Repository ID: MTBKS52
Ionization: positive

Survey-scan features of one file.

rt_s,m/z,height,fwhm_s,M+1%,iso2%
1054,531.455,1.6e1,4,-,-
1054,534.498,6.4e1,19,-,-
1054,605.573,6.3e1,8,-,-
1054,651.647,4.5e1,9,-,-
1054,689.672,3.4e1,6,-,-
1054,422.331,2.8e1,5,-,-
1055,583.583,5.3e1,4,-,-
1055,601.542,3.7e1,4,-,-
1055,107.966,2.2e1,18,-,-
1055,171.185,6.4e1,3,-,-
1055,656.610,4.7e1,4,-,-
1055,626.551,3.6e1,5,-,-
1055,598.627,2.8e1,3,-,-
1055,243.939,2.6e1,10,-,-
1055,470.467,1.8e1,3,-,-
1055,871.770,1.6e1,4,-,-
1056,692.682,5.5e1,4,-,-
1056,712.665,3.6e1,4,-,-
1056,102.128,2.8e1,3,-,-
1056,571.475,2.4e1,4,-,-
1056,688.654,6.1e1,6,-,-
1056,530.842,2.5e1,7,-,-
1057,539.533,3.1e1,3,-,-
1057,583.878,2.6e1,5,-,-
1057,399.299,2.0e1,5,-,-
1057,385.286,1.5e1,5,-,-
1057,588.535,6.4e1,5,-,-
1057,524.508,5.8e1,5,-,-
1057,638.654,5.3e1,4,-,-
1057,573.506,3.2e1,5,-,-
1057,707.710,3.1e1,5,-,-
1057,781.177,3.0e1,3,-,-
1057,326.873,2.3e1,13,-,-
1058,635.625,5.0e1,4,-,-
1058,556.558,4.1e1,4,-,-
1058,663.637,4.1e1,5,-,-
1058,809.841,3.9e1,7,-,-
1058,537.903,3.7e1,7,-,-
1058,787.808,3.2e1,5,47,-
1058,923.799,2.8e1,4,-,-
1058,1210.697,2.5e1,4,-,-
1058,1127.777,1.9e1,4,-,-
1058,143.069,1.8e1,5,-,-
1058,560.509,6.5e1,9,-,-
1058,734.772,5.2e1,12,-,-
1058,589.532,4.5e1,4,-,-
1058,1074.728,4.1e1,9,-,-
1058,549.518,3.8e1,5,-,-
1058,512.519,3.6e1,4,-,-
1058,786.767,2.5e1,6,-,-
1059,467.102,6.1e1,3,-,-
1059,690.675,5.8e1,4,55,-
1059,685.436,4.7e1,10,-,-
1059,870.780,4.3e1,4,-,-
1059,1314.728,3.7e1,6,-,-
1059,584.599,3.0e1,3,-,-
1059,585.501,2.6e1,4,-,-
1059,530.466,2.4e1,5,-,-
1059,456.454,1.4e1,4,-,-
1059,809.857,4.1e1,5,-,-
1059,532.473,3.7e1,5,-,-
1059,518.468,3.3e1,6,-,-
1059,498.483,3.2e1,6,-,-
1059,666.802,3.2e1,4,-,-
1059,525.516,3.1e1,3,-,-
1059,771.836,3.1e1,3,-,-
1059,1013.831,3.1e1,7,-,-
1059,431.909,2.5e1,3,-,-
1059,1518.718,1.8e1,5,-,-
1059,294.937,1.8e1,4,-,-
1059,341.270,1.7e1,9,-,-
1060,741.867,4.1e1,4,-,-
1060,1382.739,2.7e1,6,-,-
1060,570.484,2.6e1,6,-,-
1060,497.477,1.9e1,10,-,-
1060,1450.702,1.8e1,4,-,-
1060,581.577,6.1e1,4,-,-
1060,633.598,5.9e1,11,-,-
1060,547.499,3.4e1,2,-,-
1060,1081.816,3.2e1,3,-,-
1061,574.527,6.5e1,11,-,-
1061,469.920,4.8e1,10,-,-
1061,1110.772,4.4e1,3,-,-
1061,597.605,4.2e1,7,-,-
1061,938.749,4.1e1,4,-,-
1061,659.627,4.1e1,5,-,-
1061,673.874,4.1e1,5,-,-
1061,1081.800,2.6e1,10,-,-
1061,515.889,2.2e1,5,-,-
1061,1654.659,1.4e1,4,-,-
1061,548.503,6.6e1,3,-,-
1061,553.547,5.7e1,8,-,-
1061,551.532,5.2e1,13,-,-
1061,505.459,1.8e1,5,-,-
1061,515.901,1.8e1,5,-,-
1061,446.877,1.7e1,3,-,-
1062,603.555,5.9e1,8,-,-
1062,575.524,4.2e1,5,-,-
1062,615.543,3.3e1,5,-,-
1062,571.491,3.2e1,5,-,-
1062,732.745,2.4e1,3,-,-
1062,470.463,1.7e1,3,-,-
1062,587.517,4.8e1,12,-,-
1062,706.711,4.2e1,6,-,-
1062,720.722,3.6e1,8,-,-
1062,716.697,3.2e1,3,-,-
1062,651.866,2.6e1,8,-,-
1063,548.515,6.3e1,6,-,-
1063,591.559,6.0e1,8,-,-
1063,539.529,4.6e1,8,-,-
1063,677.671,4.2e1,9,-,-
1063,557.468,3.5e1,6,-,-
1063,558.500,3.3e1,8,-,-
1063,583.874,2.7e1,4,-,-
1063,705.701,2.5e1,4,-,-
1063,1217.760,2.2e1,10,-,-
1063,756.729,2.2e1,10,-,-
1063,495.462,2.0e1,3,-,-
1063,623.619,6.2e1,9,-,-
1063,512.513,5.1e1,7,-,-
1063,549.506,4.9e1,8,-,-
1063,498.500,3.4e1,4,-,-
1063,1246.785,2.9e1,3,-,-
1063,511.521,2.5e1,5,-,-
1063,703.678,2.5e1,7,-,-
1064,537.510,4.3e1,10,-,-
1064,555.553,4.1e1,3,-,-
1064,712.660,2.8e1,6,-,-
1064,663.461,2.6e1,8,-,-
1064,690.674,6.3e1,5,-,-
1064,526.524,6.1e1,8,-,-
1064,617.567,5.9e1,4,-,-
1064,642.597,5.1e1,8,-,-
1064,584.596,4.2e1,5,-,-
1064,694.712,4.0e1,7,-,-
1064,413.265,3.7e1,9,-,-
1064,701.666,3.6e1,6,-,-
1064,528.547,3.4e1,21,-,-
1064,484.479,3.3e1,7,-,-
1064,726.674,3.3e1,5,59,-
1064,802.789,3.2e1,4,-,-
1064,938.782,2.8e1,5,-,-
1064,500.505,2.1e1,4,-,-
1065,581.570,6.2e1,4,-,-
1065,704.687,5.8e1,9,-,-
1065,686.646,5.1e1,8,-,-
1065,684.631,4.9e1,19,-,-
1065,670.619,4.8e1,7,-,-
1065,532.478,4.6e1,7,-,-
1065,698.654,3.9e1,7,-,-
1065,496.471,3.7e1,4,-,-
1065,531.463,2.7e1,4,-,-
1065,143.066,1.6e1,5,-,-
1065,572.506,4.9e1,9,-,-
1065,509.481,2.8e1,9,-,-
1066,563.524,5.8e1,6,-,-
1066,589.536,5.6e1,7,-,-
1066,546.493,5.0e1,7,-,-
1066,651.667,3.7e1,8,-,-
1066,708.725,3.3e1,4,-,-
1066,511.498,2.7e1,6,-,-
1066,673.889,2.5e1,4,-,-
1066,522.496,6.3e1,10,-,-
1066,628.573,5.9e1,10,-,-
1066,551.522,5.5e1,6,-,-
1066,586.523,5.4e1,3,-,-
1066,629.560,4.0e1,8,-,-
1066,569.567,3.8e1,10,-,-
1066,482.456,3.6e1,8,-,-
1066,506.468,3.5e1,4,-,-
1066,573.498,3.3e1,6,-,-
1066,640.683,2.7e1,4,-,-
1066,763.505,2.5e1,4,-,-
1067,607.583,6.7e1,4,-,-
1067,663.635,5.4e1,5,-,-
1067,639.646,4.2e1,8,-,-
1067,523.498,4.1e1,6,-,-
1067,535.496,3.4e1,3,-,-
1067,702.680,5.4e1,6,-,-
1067,105.955,5.4e1,7,-,-
1067,519.457,2.5e1,4,-,-
1069,445.789,6.4e1,4,-,-
1069,103.505,5.2e1,2,-,-
1069,104.504,4.6e1,2,-,-
1071,358.810,5.2e1,4,-,-
1071,592.640,2.5e1,3,-,-
1071,165.985,6.1e1,3,-,-
1071,159.967,5.1e1,3,-,-
1072,145.928,5.1e1,6,-,-
1072,358.804,4.7e1,5,-,-
1072,479.711,2.4e1,5,-,-
1072,244.879,1.5e1,3,-,-
1072,496.699,1.1e1,4,-,-
1073,239.891,5.9e1,4,-,-
1073,131.976,2.3e1,2,-,-
1073,419.772,2.0e1,4,-,-
1073,133.927,5.1e1,4,-,-
1073,294.859,4.3e1,4,-,-
1074,129.952,2.9e1,8,-,-
1074,493.711,1.1e1,7,-,-
